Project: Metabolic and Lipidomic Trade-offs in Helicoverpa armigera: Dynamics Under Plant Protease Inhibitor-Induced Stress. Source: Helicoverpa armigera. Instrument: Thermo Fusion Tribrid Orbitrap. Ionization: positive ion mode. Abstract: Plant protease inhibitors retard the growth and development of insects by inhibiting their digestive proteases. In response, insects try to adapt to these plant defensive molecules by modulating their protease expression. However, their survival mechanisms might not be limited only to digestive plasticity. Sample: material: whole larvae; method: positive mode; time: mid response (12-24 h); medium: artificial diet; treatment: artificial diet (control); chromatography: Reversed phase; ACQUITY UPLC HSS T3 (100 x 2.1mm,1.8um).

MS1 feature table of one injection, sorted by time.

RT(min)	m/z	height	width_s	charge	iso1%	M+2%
1.14	372.345	1.4e5	16	-	-	-
1.14	571.317	1.3e5	16	-	-	-
1.14	419.238	9.6e4	14	-	-	-
1.14	279.121	8.7e4	12	-	-	-
1.17	274.234	1.6e5	11	-	-	-
1.17	447.254	1.3e5	14	-	-	-
1.17	230.246	1.2e5	12	-	-	-
1.20	258.277	5.7e5	11	-	-	-
1.20	411.269	1.8e5	19	-	-	-
1.20	852.396	1.6e5	19	-	-	-
1.23	334.293	3.5e5	11	-	-	-
1.23	343.293	2.6e5	9	-	-	-
1.23	329.241	2.4e5	11	-	-	-
1.23	616.430	1.6e5	7	-	-	-
1.23	302.267	1.2e5	7	-	-	-
1.23	660.456	1.1e5	7	-	-	-
1.23	409.253	8.0e4	9	-	-	-
1.23	299.304	7.0e4	9	-	-	-
1.23	681.479	6.4e4	57	-	-	-
1.23	381.249	4.3e4	7	-	-	-
1.26	425.146	3.2e5	11	-	-	-
1.26	409.172	2.4e5	12	1	18	-
1.26	475.290	2.1e5	9	-	-	-
1.26	686.459	1.6e5	9	-	-	-
1.26	288.251	9.4e4	7	-	-	-
1.26	639.248	9.1e4	11	1	33	-
1.26	839.348	7.6e4	9	-	-	-
1.26	365.275	6.9e4	11	-	-	-
1.26	558.313	6.2e4	14	-	-	-
1.26	440.274	5.8e4	11	-	-	-
1.26	636.311	5.7e4	14	-	-	-
1.26	641.266	5.2e4	11	-	-	-
1.26	485.236	4.9e4	11	-	-	-
1.26	490.289	4.7e4	12	-	-	-
1.26	520.337	4.1e4	21	-	-	-
1.29	332.314	5.2e5	11	-	-	-
1.29	504.303	3.6e5	19	1	31	-
1.29	463.254	2.8e5	12	1	26	-
1.29	617.266	2.4e5	13	1	27	-
1.29	851.392	2.3e5	23	-	-	-
1.29	619.284	1.9e5	11	-	-	-
1.29	612.311	1.9e5	14	1	38	-
1.29	300.287	1.5e5	12	-	-	-
1.29	359.256	1.4e5	11	-	-	-
1.29	288.296	1.4e5	14	-	-	-
1.29	469.262	1.2e5	12	-	-	-
1.29	432.248	1.2e5	9	-	-	-
1.29	554.342	1.0e5	11	-	-	-
1.29	823.375	5.8e4	9	-	-	-
1.29	312.251	4.4e4	13	-	-	-
1.29	513.398	3.8e4	7	-	-	-
1.29	304.261	3.6e4	9	-	-	-
1.32	447.280	9.0e5	12	1	26	4
1.32	335.256	6.7e5	14	1	25	-
1.32	544.264	3.2e5	13	1	34	-
1.32	408.272	2.5e5	12	-	-	-
1.32	367.243	2.5e5	14	1	19	-
1.32	663.287	2.4e5	21	1	28	-
1.32	601.274	1.3e5	12	1	35	-
1.32	272.293	9.7e4	11	-	-	-
1.32	386.324	5.9e4	9	-	-	-
1.32	407.276	4.6e4	13	-	-	-
1.32	407.238	4.1e4	16	-	-	-
1.32	309.204	3.9e4	14	-	-	-
1.32	270.241	3.8e4	20	-	-	-
1.32	633.241	3.4e4	11	-	-	-
1.35	577.274	4.9e5	14	1	32	-
1.35	502.288	4.2e5	14	1	29	-
1.35	466.290	3.8e5	14	1	22	-
1.35	288.297	1.6e5	14	-	-	-
1.35	542.246	1.6e5	14	1	32	-
1.35	261.220	1.3e5	14	1	19	-
1.35	429.224	1.3e5	13	1	25	-
1.35	564.227	6.5e4	13	-	-	-
1.35	259.204	6.3e4	21	-	-	-
1.35	450.288	5.8e4	9	-	-	-
1.35	723.416	5.4e4	7	1	38	-
1.35	265.215	5.3e4	25	-	-	-
1.35	540.244	5.3e4	11	-	-	-
1.35	488.272	4.4e4	9	-	-	-
1.35	786.596	3.7e4	20	-	-	-
1.35	291.193	3.7e4	43	-	-	-
1.35	350.303	3.7e4	23	-	-	-
1.35	467.180	3.6e4	11	-	-	-
1.38	315.251	6.8e5	13	1	20	-
1.38	751.435	6.1e5	11	1	46	12
1.38	313.235	5.9e5	13	1	20	-
1.38	516.305	3.4e5	16	1	29	-
1.38	330.298	2.4e5	11	1	26	-
1.38	309.240	2.4e5	13	-	-	-
1.38	355.257	2.2e5	18	1	22	-
1.38	749.419	1.6e5	16	1	42	-
1.38	252.230	1.5e5	7	1	24	-
1.38	260.257	1.4e5	9	-	-	-
1.38	520.298	1.2e5	13	-	-	-
1.38	486.293	1.1e5	16	-	-	-
1.38	360.308	1.0e5	14	-	-	-
1.38	524.270	1.0e5	11	-	-	-
1.38	649.461	9.2e4	9	-	-	-
1.38	322.272	8.7e4	14	-	-	-
1.38	664.453	7.3e4	57	1	27	-
1.38	339.287	6.1e4	14	-	-	-
1.38	343.129	5.8e4	16	-	-	-
1.38	362.264	5.4e4	13	-	-	-
1.38	482.366	4.5e4	11	-	-	-
1.38	689.433	4.4e4	7	-	-	-
1.38	474.258	4.3e4	18	-	-	-
1.38	685.268	4.3e4	18	-	-	-
1.38	645.276	4.0e4	13	-	-	-
1.38	540.264	3.6e4	14	-	-	-
1.38	414.233	3.5e4	11	-	-	-
1.38	687.416	3.5e4	7	-	-	-
1.41	277.214	6.8e5	27	1	20	-
1.41	304.298	6.5e5	11	1	24	-
1.41	673.459	1.8e5	11	1	44	-
1.41	409.278	1.7e5	11	1	31	-
1.41	413.285	1.3e5	13	1	21	-
1.41	307.225	1.2e5	21	-	-	-
1.41	365.227	1.1e5	16	-	-	-
1.41	400.339	1.1e5	11	-	-	-
1.41	671.443	1.0e5	9	1	39	-
1.41	317.314	9.9e4	11	-	-	-
1.41	437.309	9.8e4	11	-	-	-
1.41	375.188	8.8e4	14	-	-	-
1.41	381.201	6.9e4	25	-	-	-
1.41	332.277	6.9e4	16	-	-	-
1.41	325.235	6.3e4	23	-	-	-
1.41	651.477	5.8e4	9	-	-	-
1.41	371.196	5.4e4	11	-	-	-
1.41	373.292	5.2e4	9	-	-	-
1.41	363.191	4.8e4	25	-	-	-
1.41	690.432	3.9e4	9	-	-	-
1.41	377.238	3.9e4	13	-	-	-
1.41	599.878	3.7e4	13	-	-	-
1.41	695.441	3.3e4	7	-	-	-
1.44	358.293	3.5e5	13	1	21	-
1.44	359.214	2.5e5	16	1	20	-
1.44	427.201	1.1e5	14	-	-	-
1.44	518.283	8.2e4	25	-	-	-
1.44	454.290	6.5e4	13	-	-	-
1.44	507.269	5.5e4	13	1	45	-
1.44	495.189	5.5e4	14	-	-	-
1.44	327.076	4.6e4	9	-	-	-
1.44	438.268	4.2e4	11	-	-	-
1.44	429.258	3.9e4	11	-	-	-
1.44	563.176	3.3e4	9	-	-	-
1.44	421.184	3.3e4	13	-	-	-
1.47	330.262	6.7e5	13	1	18	-
1.47	376.340	2.9e5	11	1	23	-
1.47	370.293	7.6e4	20	1	30	-
1.47	342.298	5.8e4	11	-	-	-
1.47	357.272	4.6e4	11	-	-	-
1.47	732.543	4.0e4	23	-	-	-
1.47	491.238	3.6e4	7	-	-	-
1.47	360.272	3.3e4	11	-	-	-
1.50	391.243	2.2e5	18	-	-	-
1.50	343.257	1.4e5	11	-	-	-
1.53	351.251	2.1e5	16	-	-	-
1.53	496.264	1.9e5	14	1	31	-
1.53	514.287	1.1e5	16	-	-	-
1.53	560.329	7.0e4	25	-	-	-
1.53	414.319	6.8e4	13	-	-	-
1.53	300.324	4.8e4	11	-	-	-
1.53	364.280	4.3e4	9	-	-	-
1.56	538.347	6.7e5	16	1	31	-
1.56	390.355	4.1e5	11	1	19	-
1.56	304.282	2.3e5	13	-	-	-
1.56	333.201	1.4e5	18	-	-	-
1.56	407.217	1.4e5	13	1	25	-
1.56	311.219	1.2e5	32	-	-	-
1.56	286.272	1.1e5	11	-	-	-
1.56	450.259	8.1e4	11	-	-	-
1.56	288.920	7.2e4	21	-	-	-
1.56	294.212	5.8e4	57	-	-	-
1.56	496.300	5.0e4	16	-	-	-
1.56	374.324	4.5e4	13	-	-	-
1.56	471.277	4.4e4	7	-	-	-
1.56	644.490	4.3e4	11	-	-	-
1.56	356.277	4.1e4	9	-	-	-
1.56	312.163	3.6e4	22	-	-	-
1.59	368.311	2.2e5	9	-	-	-
1.59	396.308	2.0e5	11	1	41	-
1.59	302.334	1.2e5	9	-	-	-
1.59	709.251	1.1e5	9	-	-	-
1.59	450.202	1.0e5	11	-	-	-
1.59	442.350	9.4e4	14	-	-	-
1.59	302.267	9.1e4	13	-	-	-
1.59	394.262	4.3e4	9	-	-	-
1.62	619.282	7.3e5	13	1	30	-
1.62	324.285	5.8e5	7	1	16	-
1.62	433.175	4.4e5	11	1	34	31
1.62	641.264	2.8e5	11	1	46	-
1.62	302.287	2.7e5	11	-	-	-
1.62	410.287	1.6e5	14	1	30	-
1.62	305.312	1.4e5	9	-	-	-
1.62	284.293	1.3e5	9	-	-	-
1.62	470.345	9.3e4	14	-	-	-
1.62	357.144	7.9e4	13	-	-	-
1.62	561.278	7.6e4	16	-	-	-
1.62	635.256	6.8e4	16	-	-	-
